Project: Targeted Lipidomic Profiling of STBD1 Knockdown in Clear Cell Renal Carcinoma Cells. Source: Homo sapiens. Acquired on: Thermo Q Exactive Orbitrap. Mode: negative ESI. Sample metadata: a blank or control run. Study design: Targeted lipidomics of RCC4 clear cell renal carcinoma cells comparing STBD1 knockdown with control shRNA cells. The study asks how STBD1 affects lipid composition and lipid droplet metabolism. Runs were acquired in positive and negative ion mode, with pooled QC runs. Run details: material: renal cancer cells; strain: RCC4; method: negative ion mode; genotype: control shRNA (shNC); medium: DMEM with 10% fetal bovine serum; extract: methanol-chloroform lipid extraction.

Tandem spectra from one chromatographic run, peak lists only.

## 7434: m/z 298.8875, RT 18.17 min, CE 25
94.9238 (100)
102.9551 (22)
104.9520 (26)
224.2298 (7)

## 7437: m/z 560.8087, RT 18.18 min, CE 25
90.6541 (57)
97.4762 (100)
130.8171 (51)
184.5033 (57)
220.8713 (67)
241.9179 (61)
258.8252 (57)

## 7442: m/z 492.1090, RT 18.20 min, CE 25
92.9262 (7)
220.8536 (21)
285.7026 (7)
357.2078 (7)
383.1031 (9)
455.4471 (8)
456.1329 (100)
492.1104 (43)

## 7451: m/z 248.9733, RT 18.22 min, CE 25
112.9843 (3)
248.9731 (100)

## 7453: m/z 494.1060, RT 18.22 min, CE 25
86.9388 (8)
220.8522 (15)
222.8505 (24)
390.1091 (8)
421.9655 (9)
456.1301 (45)
458.1292 (100)
494.1065 (60)

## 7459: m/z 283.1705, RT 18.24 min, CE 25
103.0065 (9)
107.0488 (14)
163.1117 (14)
258.1181 (10)
283.1675 (100)

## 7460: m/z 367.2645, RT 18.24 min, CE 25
94.9230 (34)
102.9550 (12)
104.9520 (15)
166.8051 (9)
209.0225 (9)
231.9297 (10)
271.1981 (9)
319.7561 (11)
367.2634 (100)

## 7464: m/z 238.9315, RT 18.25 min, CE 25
102.9556 (100)
110.9505 (3)
112.9843 (7)
122.9479 (4)
128.9720 (3)
133.8584 (4)
195.1390 (13)

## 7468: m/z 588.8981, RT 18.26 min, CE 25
89.1392 (31)
97.4789 (40)
112.9841 (100)
172.8228 (34)
248.9623 (91)

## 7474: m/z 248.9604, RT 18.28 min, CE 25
112.9843 (100)

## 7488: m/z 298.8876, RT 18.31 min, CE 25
79.0266 (8)
89.9337 (9)
94.9237 (100)
102.9552 (27)
104.9530 (42)
115.1401 (8)
134.8769 (8)
169.0639 (10)
230.0142 (9)

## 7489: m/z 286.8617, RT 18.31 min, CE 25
84.0980 (6)
92.9267 (100)
102.9555 (6)

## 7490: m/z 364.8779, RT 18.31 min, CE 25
92.9268 (100)
97.4772 (24)
102.9555 (70)
107.3202 (11)
131.7856 (14)
228.9029 (29)
231.5840 (13)

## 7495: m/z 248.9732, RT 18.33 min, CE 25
112.9843 (3)
248.9731 (100)

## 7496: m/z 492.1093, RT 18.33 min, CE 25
88.0476 (5)
97.1290 (5)
218.8264 (5)
220.8537 (22)
293.2668 (6)
318.8474 (5)
383.1041 (7)
456.1323 (100)
481.1079 (6)
492.1088 (32)

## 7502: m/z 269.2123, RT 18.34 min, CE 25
77.9328 (7)
92.9267 (34)
94.9239 (33)
106.9909 (7)
107.0487 (11)
149.0962 (14)
152.8829 (9)
269.2125 (100)

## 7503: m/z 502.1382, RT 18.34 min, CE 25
127.9978 (22)
140.8562 (19)
220.8532 (25)
434.2003 (22)
456.1353 (100)

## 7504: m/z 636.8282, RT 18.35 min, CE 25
92.0325 (29)
101.0793 (26)
106.1472 (29)
222.0273 (28)
228.9030 (55)
296.8915 (26)
424.9753 (31)
575.7245 (100)

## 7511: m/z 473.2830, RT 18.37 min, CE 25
87.5079 (6)
92.9265 (7)
94.8619 (8)
97.4791 (12)
106.2664 (5)
182.7491 (6)
232.6735 (6)
334.4480 (7)
473.2820 (100)

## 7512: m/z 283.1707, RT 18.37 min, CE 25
98.9703 (9)
107.0486 (15)
133.8424 (10)
147.0548 (9)
163.1118 (33)
278.2144 (10)
283.1681 (100)

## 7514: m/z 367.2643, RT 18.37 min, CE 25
94.9236 (23)
102.9552 (16)
104.9526 (21)
230.9007 (13)
282.0933 (10)
367.2640 (100)

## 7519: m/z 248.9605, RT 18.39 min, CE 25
112.9844 (100)

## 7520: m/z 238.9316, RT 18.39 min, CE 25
80.9906 (3)
91.0932 (3)
102.9555 (100)
112.9844 (7)
195.1386 (10)
227.7870 (4)

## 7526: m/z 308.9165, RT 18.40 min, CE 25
104.9527 (100)
220.8525 (17)
285.9294 (8)

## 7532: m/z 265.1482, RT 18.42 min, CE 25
96.9581 (9)
97.4799 (5)
139.6636 (2)
193.7333 (3)
198.6648 (2)
212.4737 (3)
239.6885 (2)
265.1479 (100)

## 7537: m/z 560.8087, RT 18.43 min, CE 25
86.7849 (66)
94.9229 (100)
97.4792 (92)
542.5831 (55)

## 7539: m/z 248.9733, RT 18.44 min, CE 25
112.9843 (3)
248.9732 (100)

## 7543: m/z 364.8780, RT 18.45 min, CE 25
92.9267 (100)
102.9549 (58)
117.9952 (14)
205.9609 (13)
228.9023 (21)
250.7466 (14)
294.9929 (12)

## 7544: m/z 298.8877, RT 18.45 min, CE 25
94.9236 (100)
102.9550 (29)
104.9520 (31)
217.7937 (10)
252.9967 (11)
262.8934 (11)
271.0086 (10)

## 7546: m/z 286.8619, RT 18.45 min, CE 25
92.9267 (100)
102.9552 (8)
150.8867 (5)

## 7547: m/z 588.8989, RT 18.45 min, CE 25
77.3054 (46)
97.4775 (100)
102.6208 (49)
112.9842 (63)
160.3693 (48)
317.2322 (50)
324.6695 (57)

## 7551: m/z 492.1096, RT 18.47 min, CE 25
187.0598 (6)
220.8531 (24)
383.1031 (10)
391.3235 (6)
456.1323 (100)
492.1081 (37)

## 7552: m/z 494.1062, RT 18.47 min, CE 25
77.0766 (9)
86.9153 (8)
158.8504 (8)
220.8519 (19)
222.8499 (29)
311.8564 (10)
332.7939 (9)
383.1049 (10)
456.1349 (42)
458.1300 (100)
494.1041 (63)

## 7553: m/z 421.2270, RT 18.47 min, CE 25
80.9638 (100)
97.4776 (47)
97.7866 (17)
163.4606 (18)
274.9130 (19)
344.6061 (22)
421.2267 (68)

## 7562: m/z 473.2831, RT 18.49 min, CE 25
126.1079 (6)
268.8008 (6)
436.3799 (7)
473.2830 (100)

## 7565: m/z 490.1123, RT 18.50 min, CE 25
79.9611 (43)
162.8340 (45)
381.1070 (100)
454.1338 (79)

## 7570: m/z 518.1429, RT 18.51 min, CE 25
119.9455 (98)
409.1370 (100)
443.5483 (33)
482.1649 (53)

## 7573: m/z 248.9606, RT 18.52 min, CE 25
112.9843 (100)

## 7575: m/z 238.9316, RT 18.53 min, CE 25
102.9555 (100)
112.9842 (11)
151.1121 (4)
195.1391 (11)

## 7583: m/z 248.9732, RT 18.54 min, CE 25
112.9843 (2)
248.9732 (100)

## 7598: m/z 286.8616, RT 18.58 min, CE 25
79.0091 (5)
92.9267 (100)
102.9550 (13)
150.8862 (5)

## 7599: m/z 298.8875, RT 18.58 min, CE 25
82.0609 (7)
94.9237 (100)
102.9552 (25)
104.9527 (16)
262.8927 (13)

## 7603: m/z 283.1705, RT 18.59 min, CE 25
107.0485 (21)
124.1346 (10)
163.1122 (22)
265.1828 (11)
283.1669 (100)

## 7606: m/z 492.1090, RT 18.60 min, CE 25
140.1003 (5)
201.0196 (5)
220.8531 (24)
239.0744 (5)
246.2312 (6)
383.1017 (13)
454.1333 (10)
456.1323 (100)
492.1081 (36)

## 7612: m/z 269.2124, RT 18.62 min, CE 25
92.9268 (52)
94.9236 (27)
98.0986 (6)
107.0489 (11)
142.0038 (6)
149.0965 (7)
150.8873 (6)
152.8828 (12)
172.0520 (5)
210.8424 (6)
212.8928 (5)
269.2125 (100)

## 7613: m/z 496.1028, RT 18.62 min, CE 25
93.1060 (21)
155.8507 (27)
458.1292 (92)
460.1263 (37)
496.1027 (100)

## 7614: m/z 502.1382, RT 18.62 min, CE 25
143.9454 (16)
220.8539 (28)
222.8975 (17)
456.1331 (100)

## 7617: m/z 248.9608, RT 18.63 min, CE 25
112.9844 (100)

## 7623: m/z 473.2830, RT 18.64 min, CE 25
92.9266 (6)
94.9230 (6)
427.9599 (6)
435.3361 (5)
449.6519 (6)
473.2826 (100)

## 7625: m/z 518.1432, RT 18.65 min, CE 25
237.1814 (47)
302.2188 (49)
355.0461 (43)
394.2342 (40)
409.1374 (100)
482.1634 (55)

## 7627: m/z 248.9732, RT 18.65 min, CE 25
112.9843 (2)
248.9731 (100)
